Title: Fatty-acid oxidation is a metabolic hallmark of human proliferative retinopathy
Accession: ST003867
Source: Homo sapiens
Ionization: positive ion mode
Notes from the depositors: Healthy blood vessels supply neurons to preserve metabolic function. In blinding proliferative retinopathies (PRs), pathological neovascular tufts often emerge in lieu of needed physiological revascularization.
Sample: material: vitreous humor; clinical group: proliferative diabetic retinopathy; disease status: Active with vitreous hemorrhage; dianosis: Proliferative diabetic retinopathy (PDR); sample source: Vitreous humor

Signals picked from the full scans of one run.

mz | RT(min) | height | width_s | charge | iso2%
329.196 | 1.87 | 1.2e5 | 6 | - | -
299.200 | 1.87 | 1.2e5 | 3 | - | -
404.264 | 1.87 | 1.2e5 | 5 | - | -
220.178 | 1.87 | 1.2e5 | 3 | - | -
318.191 | 1.88 | 1.6e6 | 4 | 1 | -
145.122 | 1.88 | 1.4e6 | 3 | - | -
155.070 | 1.88 | 1.1e6 | 4 | - | -
99.044 | 1.88 | 1.0e6 | 8 | - | -
157.086 | 1.88 | 9.3e5 | 7 | - | -
332.170 | 1.88 | 4.7e5 | 4 | - | -
237.148 | 1.88 | 4.3e5 | 7 | - | -
271.154 | 1.88 | 3.7e5 | 7 | - | -
153.127 | 1.88 | 3.3e5 | 10 | - | -
261.242 | 1.88 | 3.2e5 | 4 | - | -
215.128 | 1.88 | 3.1e5 | 11 | - | -
311.185 | 1.88 | 3.0e5 | 7 | - | -
390.212 | 1.88 | 2.7e5 | 7 | - | -
189.148 | 1.88 | 2.6e5 | 3 | - | -
295.190 | 1.88 | 2.4e5 | 9 | - | -
376.196 | 1.88 | 2.2e5 | 7 | - | -
153.054 | 1.88 | 2.1e5 | 6 | - | -
434.238 | 1.88 | 2.0e5 | 6 | - | -
424.290 | 1.88 | 2.0e5 | 3 | - | -
404.228 | 1.88 | 2.0e5 | 6 | - | -
357.190 | 1.88 | 1.9e5 | 7 | - | -
258.170 | 1.88 | 1.7e5 | 5 | - | -
276.181 | 1.88 | 1.6e5 | 4 | - | -
432.192 | 1.88 | 1.5e5 | 3 | - | -
344.207 | 1.88 | 1.4e5 | 5 | - | -
259.154 | 1.88 | 1.4e5 | 4 | - | -
256.154 | 1.88 | 1.4e5 | 3 | - | -
402.248 | 1.88 | 1.3e5 | 7 | - | -
432.222 | 1.88 | 1.2e5 | 7 | - | -
138.099 | 1.88 | 1.2e5 | 6 | - | -
255.159 | 1.89 | 1.4e6 | 3 | 1 | -
107.070 | 1.89 | 7.7e5 | 5 | - | -
89.060 | 1.89 | 7.1e5 | 4 | - | -
171.101 | 1.89 | 7.0e5 | 10 | - | -
111.044 | 1.89 | 5.8e5 | 11 | - | -
336.238 | 1.89 | 5.5e5 | 3 | - | -
276.144 | 1.89 | 4.7e5 | 3 | - | -
213.148 | 1.89 | 4.1e5 | 5 | - | -
374.217 | 1.89 | 3.0e5 | 6 | - | -
262.165 | 1.89 | 2.5e5 | 3 | - | -
316.175 | 1.89 | 2.5e5 | 7 | - | -
327.180 | 1.89 | 2.4e5 | 6 | - | -
244.154 | 1.89 | 2.3e5 | 4 | - | -
199.133 | 1.89 | 2.2e5 | 8 | - | -
330.191 | 1.89 | 1.8e5 | 7 | - | -
315.144 | 1.89 | 1.7e5 | 6 | - | -
306.154 | 1.89 | 1.5e5 | 3 | - | -
205.122 | 1.89 | 1.5e5 | 9 | - | -
348.165 | 1.89 | 1.5e5 | 5 | - | -
420.223 | 1.89 | 1.4e5 | 7 | - | -
300.180 | 1.89 | 1.3e5 | 7 | - | -
245.138 | 1.89 | 1.3e5 | 4 | - | -
259.118 | 1.89 | 1.3e5 | 2 | - | -
229.143 | 1.90 | 3.6e5 | 5 | - | -
320.170 | 1.90 | 3.2e5 | 5 | - | -
346.186 | 1.90 | 2.3e5 | 11 | - | -
350.181 | 1.90 | 1.6e5 | 5 | - | -
374.181 | 1.90 | 1.5e5 | 6 | - | -
464.249 | 1.90 | 1.5e5 | 13 | - | -
402.212 | 1.90 | 1.2e5 | 6 | - | -
120.089 | 1.91 | 1.6e6 | 2 | - | -
274.165 | 1.91 | 8.9e5 | 4 | - | -
133.064 | 1.91 | 4.7e5 | 3 | - | -
272.149 | 1.91 | 4.2e5 | 5 | - | -
429.227 | 1.91 | 2.0e5 | 2 | - | -
137.060 | 1.91 | 1.6e5 | 10 | - | -
352.196 | 1.91 | 1.5e5 | 2 | - | -
289.273 | 1.92 | 4.5e5 | 5 | - | -
201.112 | 1.92 | 2.7e5 | 13 | - | -
520.508 | 1.92 | 2.6e5 | 2 | - | -
274.128 | 1.92 | 2.2e5 | 4 | - | -
354.285 | 1.92 | 2.0e5 | 3 | - | -
246.170 | 1.92 | 2.0e5 | 4 | - | -
406.207 | 1.92 | 1.5e5 | 8 | - | -
319.284 | 1.92 | 1.3e5 | 3 | - | -
182.985 | 1.92 | 1.2e5 | 3 | - | -
239.128 | 1.92 | 6.7e5 | 9 | - | -
127.039 | 1.92 | 3.7e5 | 5 | - | -
299.149 | 1.92 | 3.7e5 | 13 | - | -
446.253 | 1.92 | 3.0e5 | 5 | - | -
488.300 | 1.92 | 3.0e5 | 4 | - | -
117.070 | 1.92 | 2.9e5 | 5 | - | -
105.070 | 1.92 | 2.4e5 | 7 | - | -
91.054 | 1.92 | 2.2e5 | 5 | - | -
459.248 | 1.92 | 1.8e5 | 5 | - | -
105.033 | 1.92 | 1.6e5 | 3 | - | -
115.054 | 1.92 | 1.3e5 | 3 | - | -
522.290 | 1.92 | 1.2e5 | 3 | - | -
133.065 | 1.93 | 1.3e6 | 4 | - | -
212.020 | 1.93 | 1.1e6 | 4 | - | -
129.054 | 1.93 | 8.4e5 | 4 | - | -
103.801 | 1.93 | 8.1e5 | 4 | - | -
416.175 | 1.93 | 4.7e5 | 4 | 1 | -
277.107 | 1.93 | 3.9e5 | 4 | - | -
263.128 | 1.93 | 3.2e5 | 4 | - | -
414.255 | 1.93 | 2.7e5 | 4 | - | -
